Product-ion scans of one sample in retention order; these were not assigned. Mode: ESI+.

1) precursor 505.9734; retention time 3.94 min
{133.0828 100; 177.1096 90; 89.0584 88; 146.0923 34; 155.0971 29; 221.1366 29; 124.0787 27; 199.1241 18; 503.2667 13; 117.0893 12; 102.0637 12; 144.0731 11; 188.1010 11; 168.1079 9; 223.1529 8; 142.0898 8; 243.1484 7; 221.0935 6}

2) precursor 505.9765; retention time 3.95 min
{133.0845 100; 177.1099 61; 89.0573 46; 155.0975 40; 80.0527 38; 221.1365 28; 124.0784 27; 102.0658 18; 146.0893 12; 111.0699 12; 164.1036 12; 199.1227 11; 87.0437 10; 117.0895 8; 144.0728 8; 168.1088 8; 131.0670 8; 254.1404 7}

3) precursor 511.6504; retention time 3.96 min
{89.0582 100; 215.1252 96; 133.0826 93; 177.1110 56; 479.2817 47; 221.1405 35; 199.1262 31; 155.0987 23; 166.0884 21; 253.1260 16; 232.1302 15; 243.1503 15; 237.1071 14; 80.0466 14; 507.2790 14; 122.0925 13; 309.1844 13; 353.2206 13}

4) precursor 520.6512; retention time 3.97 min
{133.0857 100; 89.0587 94; 177.1106 84; 155.0991 41; 199.1254 37; 102.0666 28; 87.0415 25; 146.0942 25; 124.0789 23; 221.1328 21; 166.0886 15; 134.0896 11; 243.1500 10; 80.0534 10; 131.0671 10; 111.0720 9; 265.1675 9; 437.2310 8}

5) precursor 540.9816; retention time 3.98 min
{215.1266 100; 177.1108 80; 89.0583 72; 133.0847 45; 232.1295 36; 221.1367 35; 259.1558 28; 540.9763 26; 188.1016 24; 303.1758 22; 523.3040 22; 533.6546 21; 210.1131 20; 276.1631 19; 124.0755 17; 216.1246 17; 265.1651 17; 304.1821 16}

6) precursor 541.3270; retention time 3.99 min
{133.0835 100; 89.0574 89; 215.1249 53; 177.1098 45; 155.0974 31; 221.1373 28; 210.1141 26; 166.0875 24; 102.0660 23; 178.1123 21; 124.0800 20; 523.3249 20; 259.1525 18; 232.1265 16; 216.1293 15; 146.0947 15; 199.1221 13; 243.1486 12}

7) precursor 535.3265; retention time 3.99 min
{133.0846 100; 177.1115 79; 89.0582 68; 199.1203 48; 102.0659 44; 124.0801 38; 221.1354 35; 533.2564 30; 87.0431 19; 210.1144 18; 243.1485 18; 146.0895 17; 155.0975 15; 283.1793 15; 166.0871 12; 156.0950 12; 532.3438 11; 222.1342 11}

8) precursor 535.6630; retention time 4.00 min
{133.0841 100; 89.0567 79; 177.1110 74; 155.0977 72; 221.1354 41; 102.0641 31; 186.1166 23; 87.0439 15; 80.0533 15; 146.0934 14; 219.1104 12; 533.2457 12; 199.1249 10; 124.0695 10; 366.1812 9; 188.1015 9; 263.1500 9; 175.0961 8}

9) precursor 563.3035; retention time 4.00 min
{563.3069 100; 133.0849 22; 177.1125 21; 89.0575 18; 232.1308 15; 166.0910 9; 80.0549 9; 254.1401 8; 155.0974 8; 298.1644 7; 221.1361 6; 243.1518 6; 159.1032 6; 233.1369 5; 342.1991 5; 550.4164 5; 287.1788 5; 344.8413 5}

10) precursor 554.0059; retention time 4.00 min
{177.1116 100; 133.0830 92; 89.0578 80; 124.0787 37; 221.1363 28; 243.1494 27; 215.1258 24; 257.8177 24; 134.0887 18; 199.1199 16; 210.1198 16; 166.0718 15; 185.1152 15; 117.0891 14; 370.7291 14; 144.0729 14; 552.2896 13; 103.0352 13}

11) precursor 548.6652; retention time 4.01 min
{133.0839 100; 89.0585 74; 199.1242 39; 177.1082 38; 146.0909 38; 155.0981 30; 124.0783 29; 102.0664 28; 221.1378 27; 188.1000 17; 298.1758 16; 265.1706 14; 190.1138 11; 134.0887 11; 87.0438 11; 168.1052 9; 232.1294 9; 91.0669 8}

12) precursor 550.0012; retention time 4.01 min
{89.0581 100; 133.0840 93; 177.1110 73; 221.1364 30; 87.0424 24; 199.1246 23; 124.0806 21; 155.0968 20; 146.0927 19; 168.1049 16; 80.0531 15; 102.0655 13; 265.1715 10; 243.1512 9; 166.0931 9; 144.0730 8; 131.0722 6; 164.0986 6}

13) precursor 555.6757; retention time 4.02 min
{89.0581 100; 133.0843 93; 215.1244 59; 177.1098 58; 221.1384 51; 254.1439 43; 146.0895 41; 124.0812 36; 243.1508 33; 166.0916 31; 144.0765 19; 222.1387 18; 155.0977 17; 210.1177 17; 80.0546 16; 178.1146 15; 301.8349 14; 168.1077 14}

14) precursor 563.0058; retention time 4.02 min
{133.0852 100; 89.0581 71; 146.0931 28; 177.1105 28; 102.0655 25; 221.1343 24; 265.1680 23; 548.3449 20; 199.1277 18; 243.1498 16; 257.8138 16; 87.0421 15; 240.1276 14; 166.0883 13; 155.0789 12; 219.1789 12; 232.1283 12; 155.0978 11}

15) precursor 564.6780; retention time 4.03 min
{133.0842 100; 177.1111 60; 89.0580 52; 102.0658 34; 155.0975 27; 124.0779 27; 199.1245 26; 87.0412 23; 175.0944 17; 168.1052 15; 166.0899 14; 80.0532 14; 222.1447 12; 265.1634 11; 146.0982 9; 134.0868 9; 552.8389 8; 353.2078 7}

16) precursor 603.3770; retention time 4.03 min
{215.1261 100; 585.3493 32; 567.3381 25; 603.3737 23; 259.1549 22; 133.0836 18; 216.1298 18; 303.1852 15; 568.3424 12; 89.0568 12; 586.3466 11; 197.1172 8; 260.1530 8; 587.3613 8; 241.1427 7; 601.3335 7; 417.2414 6; 220.0023 5}

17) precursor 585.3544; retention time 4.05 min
{89.0574 100; 133.0841 86; 177.1096 45; 215.1251 41; 210.1146 36; 155.0995 34; 232.1292 33; 124.0816 30; 243.1488 28; 199.1169 25; 303.1713 23; 221.1373 20; 276.1553 18; 577.7052 17; 144.0784 16; 567.3367 14; 188.1012 14; 338.8489 12}

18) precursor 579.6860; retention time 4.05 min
{133.0837 100; 89.0578 65; 177.1089 42; 221.1360 29; 199.1241 22; 265.1592 18; 146.0949 16; 142.0889 16; 124.0810 15; 173.0826 14; 168.1054 14; 276.1558 11; 577.2775 11; 117.0881 10; 87.0423 9; 267.1745 9; 210.1145 9; 134.0897 8}

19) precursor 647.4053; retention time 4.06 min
{215.1267 100; 647.4041 36; 259.1508 33; 133.0834 15; 89.0574 15; 629.3724 11; 644.0139 10; 630.3774 8; 216.1308 8; 303.1792 6; 241.1442 6; 391.2288 5; 347.2017 5; 551.1878 5; 125.0938 4; 293.1751 4; 611.3825 4; 479.2990 4}

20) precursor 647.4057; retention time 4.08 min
{215.1245 100; 647.4012 35; 259.1531 21; 629.3744 13; 644.0150 11; 133.0812 11; 216.1311 10; 177.1169 10; 611.3818 9; 303.1770 9; 197.1124 6; 134.0904 5; 89.0589 5; 601.3413 4; 229.1604 4; 347.2108 4; 161.1145 4; 630.3618 4}

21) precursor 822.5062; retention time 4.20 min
{822.5117 100; 215.1255 61; 133.0838 36; 303.1819 34; 89.0564 16; 602.7362 14; 435.4632 13; 161.0961 12; 259.1530 11; 554.2128 11; 305.1690 10; 347.2042 9; 415.1747 9; 563.9102 9; 287.1737 9; 391.2034 9; 241.1415 8; 140.9946 8}

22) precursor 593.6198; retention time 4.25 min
{591.3369 100; 89.0585 20; 177.1128 17; 124.0810 15; 168.1032 12; 244.1627 11; 169.0285 10; 133.0630 10; 229.0071 9; 254.1424 9; 556.2847 8; 591.2392 8; 190.1169 8; 274.1855 8; 132.0919 8; 350.8858 8; 220.0709 8; 314.9202 8}

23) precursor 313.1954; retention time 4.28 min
{313.1955 100; 298.9093 15; 91.0529 10; 231.0587 10; 111.8917 9; 129.0711 9; 253.1073 8; 199.0560 6; 291.9815 6; 159.1126 6; 264.9589 6; 295.2210 6; 267.0990 5}

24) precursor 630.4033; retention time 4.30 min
{199.1291 100; 630.4100 54; 133.0845 47; 595.3638 24; 285.8461 18; 124.0800 16; 210.1114 16; 274.1990 15; 596.3806 15; 419.2546 14; 134.0922 13; 125.9811 13; 177.0914 13; 177.1140 13; 254.1458 13; 89.0577 12; 265.1693 12; 627.0419 12}

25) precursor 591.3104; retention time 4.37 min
{466.2357 100; 467.2373 46; 591.3175 38; 299.1370 35; 589.3177 27; 80.0530 18; 334.1938 17; 407.2180 14; 525.2914 13; 300.1385 13; 256.1314 11; 199.0879 11; 406.2121 10; 409.2046 10; 89.0572 10; 192.0570 10; 402.4471 10; 160.0716 9}

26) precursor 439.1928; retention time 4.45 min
{439.1983 100; 437.1681 12; 365.9586 12; 425.0024 10; 233.0875 9; 375.1876 8; 155.0715 8; 223.9332 8; 379.1657 8; 437.6641 8; 191.9312 8; 238.9035 8; 240.1539 7; 316.9851 7; 418.1739 6; 235.1351 6; 245.1525 6; 306.1567 6}

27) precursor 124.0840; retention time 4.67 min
{124.0850 100; 84.9577 9; 81.0664 5; 83.0568 5; 100.9415 5; 113.9618 5; 99.9435 5}

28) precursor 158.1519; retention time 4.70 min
{158.1529 100; 116.0004 6; 115.9578 4; 114.9702 3; 97.0605 3}

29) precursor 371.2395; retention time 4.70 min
{371.2395 100; 369.2239 19; 177.1103 15; 162.1082 14; 131.0830 12; 369.0921 11; 338.1588 10; 313.2106 9; 135.1178 9; 191.1045 9; 241.9363 9; 180.9665 9; 225.9981 9; 279.9727 9; 244.9670 8; 276.9534 8; 107.0838 8; 191.0178 8}

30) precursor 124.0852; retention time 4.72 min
{124.0858 100; 112.0162 7; 100.9435 6; 113.9604 5}

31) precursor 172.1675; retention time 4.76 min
{172.1678 100; 130.0579 14; 143.9947 8; 125.0604 8; 168.0585 7; 131.9263 5}

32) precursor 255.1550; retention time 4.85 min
{255.1526 100; 195.1400 15; 177.1148 11; 207.0982 10; 121.0994 10; 85.0276 9; 219.1736 8; 239.1542 8; 238.2194 7; 200.0995 7; 245.0816 6; 199.1014 6; 198.0630 5; 225.0743 5}

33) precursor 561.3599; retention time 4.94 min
{561.3586 100; 557.3079 15; 559.2976 14; 245.1425 13; 545.2870 11; 239.1333 10; 519.3112 10; 410.9700 10; 510.8609 9; 473.2767 8; 213.1175 8; 462.8466 8; 409.0287 7; 127.0705 7; 242.2845 7; 249.0289 7; 256.8786 7; 442.7483 7}

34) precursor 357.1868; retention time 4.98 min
{357.1871 100; 355.2697 11; 295.1754 5; 97.0976 5; 355.4031 4; 133.1006 4; 185.0262 4; 98.9825 4; 77.0035 4; 237.1861 4; 134.9998 4; 173.0202 3; 251.1997 3; 215.1070 3; 310.3054 3; 341.2462 3; 353.9584 3; 355.2113 3}

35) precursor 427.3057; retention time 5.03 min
{171.1362 100; 409.2804 16; 172.1404 15; 410.2821 5; 133.0823 3; 89.0577 2}

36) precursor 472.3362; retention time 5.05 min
{171.1360 100; 453.3051 13; 172.1401 11; 470.3300 9; 454.3092 5; 133.0833 4; 89.0579 3}

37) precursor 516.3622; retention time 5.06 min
{171.1362 100; 514.3586 28; 497.3318 22; 172.1401 11; 498.3348 5; 133.0846 4; 89.0579 3; 177.1104 2}

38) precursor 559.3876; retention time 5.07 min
{171.1359 100; 541.3581 26; 559.3878 14; 172.1398 10; 542.3595 6; 133.0840 5; 89.0585 4; 177.1092 3}

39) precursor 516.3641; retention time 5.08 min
{171.1363 100; 514.3583 22; 497.3305 19; 172.1398 11; 133.0834 5; 498.3370 5; 177.1097 4; 89.0583 4}

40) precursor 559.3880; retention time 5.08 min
{171.1362 100; 541.3578 26; 559.3871 17; 172.1396 13; 542.3584 7; 133.0831 4; 89.0582 4; 177.1110 3; 303.2148 2}

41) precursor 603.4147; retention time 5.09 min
{171.1361 100; 585.3840 15; 603.4155 14; 172.1391 10; 89.0583 7; 133.0841 6; 586.3873 5; 303.2168 2}

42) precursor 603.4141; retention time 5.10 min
{171.1362 100; 585.3852 28; 603.4130 25; 172.1394 11; 586.3883 7; 89.0581 6; 133.0844 5; 177.1097 3; 215.1635 2}

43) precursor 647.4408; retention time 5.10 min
{171.1364 100; 647.4412 20; 629.4134 12; 172.1395 9; 133.0844 7; 89.0583 6; 630.4100 4; 177.1101 3}

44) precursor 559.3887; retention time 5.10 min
{171.1360 100; 541.3605 18; 559.3881 12; 172.1414 10; 133.0849 6; 542.3646 5; 89.0594 4; 215.1636 3; 173.1433 3; 143.0301 2; 265.1637 2; 347.2362 2}

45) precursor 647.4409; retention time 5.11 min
{171.1361 100; 647.4422 35; 629.4106 22; 172.1394 12; 89.0580 9; 630.4120 8; 133.0833 6; 177.1104 3; 631.4133 2}

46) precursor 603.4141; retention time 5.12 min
{171.1358 100; 585.3829 13; 172.1407 10; 603.4155 9; 133.0848 7; 89.0583 5; 586.3906 4; 177.1110 3; 173.1377 2}

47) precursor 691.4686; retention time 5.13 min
{171.1362 100; 691.4672 23; 673.4427 15; 89.0580 9; 133.0836 9; 172.1402 9; 674.4399 3; 177.1102 2}

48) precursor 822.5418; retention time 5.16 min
{171.1357 100; 822.5474 77; 133.0820 14; 172.1402 10; 177.1098 9; 89.0557 6; 805.5191 5; 215.1584 4; 625.6951 4; 794.0168 4; 806.5272 3; 277.1836 3; 792.2562 3; 175.1009 3; 662.8307 3; 159.0999 3; 612.2944 3; 505.2765 3}

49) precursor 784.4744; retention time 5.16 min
{784.4744 100; 639.3549 8; 781.3150 8; 758.2309 4; 721.3628 4; 781.5278 4; 135.0919 3; 243.1404 3; 770.4027 3; 672.3335 3; 782.3337 3; 355.1320 3; 614.4579 3; 159.1098 3; 167.0146 3; 315.1032 3; 89.0579 3; 640.3259 3}

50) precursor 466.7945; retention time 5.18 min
{171.1375 100; 414.1584 29; 391.1502 28; 407.2004 23; 89.0557 17; 287.1616 16; 373.1364 16; 289.1682 16; 185.0070 13; 374.1864 13; 177.1028 12; 251.1572 12; 197.0023 12; 434.1586 12; 166.0879 11; 172.1342 10; 110.1045 10; 392.1512 10}

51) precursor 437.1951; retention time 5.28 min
{437.1918 100; 412.1334 11; 430.1364 7; 414.1589 7; 389.1024 6; 183.0994 6; 357.1963 6; 205.1071 5; 284.9824 5; 357.1615 5; 409.1560 5; 404.1617 4; 291.8312 4; 388.1543 4; 407.1151 4; 431.1450 4; 191.1753 4; 335.1791 4}

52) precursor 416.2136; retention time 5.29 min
{119.0834 100; 120.0866 13; 135.0797 11; 147.0624 4; 391.1437 3; 136.0806 3; 414.2108 3; 221.1538 2; 341.1923 2}

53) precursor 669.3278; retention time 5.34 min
{357.1491 100; 358.1516 28; 343.1232 19; 335.1692 9; 221.1574 9; 489.3290 8; 243.2788 7; 359.7107 7; 650.0308 7; 458.1820 7; 99.0443 6; 161.1139 6; 375.1013 6; 512.1755 6; 124.0812 6; 356.9106 6; 121.0581 6; 273.2532 6}

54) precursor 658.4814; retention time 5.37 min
{117.0891 100; 175.1308 63; 343.1284 60; 233.1713 42; 357.1439 39; 291.2133 28; 349.2562 27; 655.3256 26; 159.1153 15; 176.1322 15; 330.2105 13; 99.0772 11; 103.0387 11; 173.1274 10; 597.2853 10; 168.0978 10; 654.3102 10; 513.6251 9}

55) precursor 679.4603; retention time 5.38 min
{679.4603 100; 677.4186 4; 335.1692 4; 177.1114 3; 677.2850 3; 353.1708 3; 365.2496 3; 647.3543 3; 357.1451 3; 371.1605 2; 185.1349 2; 676.5052 2; 676.7094 2; 379.2261 2; 621.4373 2; 86.0927 2; 652.4638 2; 102.0692 2}

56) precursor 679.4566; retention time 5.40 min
{679.4586 100; 335.1624 8; 357.1431 5; 676.5299 4; 677.3787 3; 405.1569 3; 586.2850 3; 640.2286 3; 548.7145 3; 644.0450 2; 349.1922 2; 387.2397 2; 200.1198 2; 91.0531 2; 520.1687 2; 171.0073 2; 371.1609 2; 596.3491 2}

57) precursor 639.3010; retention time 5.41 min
{639.3022 100; 259.1709 21; 579.2873 18; 327.1966 17; 520.2540 16; 581.2695 15; 456.3184 14; 173.1310 14; 522.2728 14; 636.3621 13; 519.2659 12; 540.3679 12; 581.2437 12; 143.0848 11; 199.1450 11; 582.2568 11; 401.1546 10; 629.2961 10}

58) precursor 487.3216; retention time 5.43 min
{487.3274 100; 145.1004 19; 444.1389 18; 133.1026 16; 339.0768 16; 413.2376 15; 403.1236 14; 307.1808 13; 426.1431 13; 123.0787 13; 215.1735 13; 419.1528 12; 155.0906 11; 419.1779 11; 121.1068 11; 219.1338 11; 484.2561 11; 121.0634 10}

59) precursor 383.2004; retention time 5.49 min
{383.2052 100; 185.1163 11; 185.0954 8; 363.2310 8; 360.1074 8; 381.1525 7; 175.1285 6; 381.2443 6; 341.0217 6; 261.1453 6; 203.1348 5; 189.1055 5; 276.9477 5; 323.1859 5; 224.1023 5; 111.0749 4; 339.1982 4; 285.1260 4}

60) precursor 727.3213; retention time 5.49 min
{727.3125 100; 725.3381 34; 723.0986 14; 225.1549 14; 668.2870 13; 724.3351 11; 148.1220 11; 667.2971 11; 703.2950 11; 714.9205 11; 117.0748 11; 169.0998 10; 725.2430 10; 133.0951 9; 534.2396 9; 669.2939 9; 357.1501 9; 435.2103 9}

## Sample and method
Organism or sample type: Homo sapiens
Mass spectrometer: maXis impact HD
Study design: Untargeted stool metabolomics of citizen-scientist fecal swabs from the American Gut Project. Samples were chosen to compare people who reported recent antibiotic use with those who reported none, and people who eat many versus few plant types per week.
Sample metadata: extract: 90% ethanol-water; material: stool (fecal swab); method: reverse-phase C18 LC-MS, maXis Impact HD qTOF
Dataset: American Gut Phase 1 - Metabolomics
